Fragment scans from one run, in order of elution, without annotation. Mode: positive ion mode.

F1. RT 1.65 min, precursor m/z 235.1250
msms = {70.068: 11, 81.050: 23, 82.058: 13, 83.064: 14, 91.060: 13, 93.038: 5, 93.051: 25, 93.124: 4, 94.054: 5, 95.063: 5, 95.076: 5, 105.083: 7, 110.075: 100, 129.069: 9, 130.061: 8, 131.090: 5, 132.912: 7, 149.910: 5, 157.091: 4, 162.103: 9, 217.106: 8, 235.124: 4}

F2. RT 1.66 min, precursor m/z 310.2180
msms = {81.049: 23, 135.095: 7, 138.070: 38, 154.125: 4, 156.080: 8, 167.063: 12, 185.077: 6, 192.874: 7, 209.879: 100, 210.882: 23, 211.876: 11, 227.892: 20, 228.887: 5}

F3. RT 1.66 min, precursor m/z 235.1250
msms = {70.068: 6, 81.048: 12, 82.055: 16, 83.064: 30, 93.048: 25, 105.075: 5, 107.063: 5, 110.074: 100, 111.076: 6, 132.906: 4}

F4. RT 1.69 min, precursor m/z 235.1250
msms = {70.067: 6, 81.051: 16, 82.057: 10, 83.064: 29, 84.044: 4, 84.068: 4, 91.056: 6, 93.047: 25, 98.012: 4, 98.062: 4, 105.074: 22, 110.075: 100, 110.151: 4, 111.081: 4, 150.920: 4}

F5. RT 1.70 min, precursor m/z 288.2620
msms = {74.062: 11, 88.079: 100, 106.090: 12, 108.048: 6, 143.072: 6, 200.934: 13, 242.249: 10}

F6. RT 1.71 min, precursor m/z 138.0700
msms = {56.021: 7, 80.977: 100, 89.041: 6, 94.071: 11, 97.015: 9, 98.988: 14}

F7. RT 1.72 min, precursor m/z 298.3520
msms = {149.946: 2, 156.086: 2, 156.177: 3, 158.195: 29, 159.198: 2, 184.215: 3, 186.227: 31, 187.229: 3, 227.088: 3, 298.353: 100}

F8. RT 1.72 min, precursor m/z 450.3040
msms = {81.048: 6, 95.064: 13, 138.071: 100, 139.074: 12}

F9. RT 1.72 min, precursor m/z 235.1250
msms = {70.071: 13, 77.043: 16, 79.058: 18, 81.048: 13, 82.055: 17, 83.063: 32, 91.060: 17, 93.047: 31, 95.060: 5, 103.057: 25, 105.073: 79, 106.078: 9, 110.075: 100, 126.070: 13, 132.903: 5, 133.909: 5, 150.925: 6, 162.106: 10, 185.050: 8, 192.145: 5, 235.121: 5}

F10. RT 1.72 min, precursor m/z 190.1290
msms = {62.991: 6, 77.045: 8, 78.004: 42, 79.058: 8, 80.062: 13, 85.003: 9, 89.042: 100, 90.039: 14, 103.060: 21, 103.091: 9, 104.042: 13, 105.074: 18, 107.053: 18, 116.053: 60, 117.059: 23, 121.013: 8, 134.066: 12, 136.025: 10, 144.049: 100, 145.050: 14, 160.207: 7, 162.061: 15}

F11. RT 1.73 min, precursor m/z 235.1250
msms = {77.041: 13, 79.058: 18, 79.066: 5, 81.048: 15, 82.057: 22, 83.063: 16, 91.052: 6, 93.050: 27, 94.053: 4, 103.057: 22, 105.074: 100, 106.076: 11, 110.075: 79, 119.080: 8, 120.087: 5, 120.953: 7, 137.073: 4, 153.072: 4, 162.106: 5, 209.124: 6}

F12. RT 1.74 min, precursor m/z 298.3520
msms = {156.181: 3, 158.193: 29, 159.198: 4, 184.210: 5, 186.226: 38, 187.228: 3, 298.353: 100}

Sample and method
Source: Burkholderia glumae
Mass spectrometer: Xevo G2 Q-Tof
Preparation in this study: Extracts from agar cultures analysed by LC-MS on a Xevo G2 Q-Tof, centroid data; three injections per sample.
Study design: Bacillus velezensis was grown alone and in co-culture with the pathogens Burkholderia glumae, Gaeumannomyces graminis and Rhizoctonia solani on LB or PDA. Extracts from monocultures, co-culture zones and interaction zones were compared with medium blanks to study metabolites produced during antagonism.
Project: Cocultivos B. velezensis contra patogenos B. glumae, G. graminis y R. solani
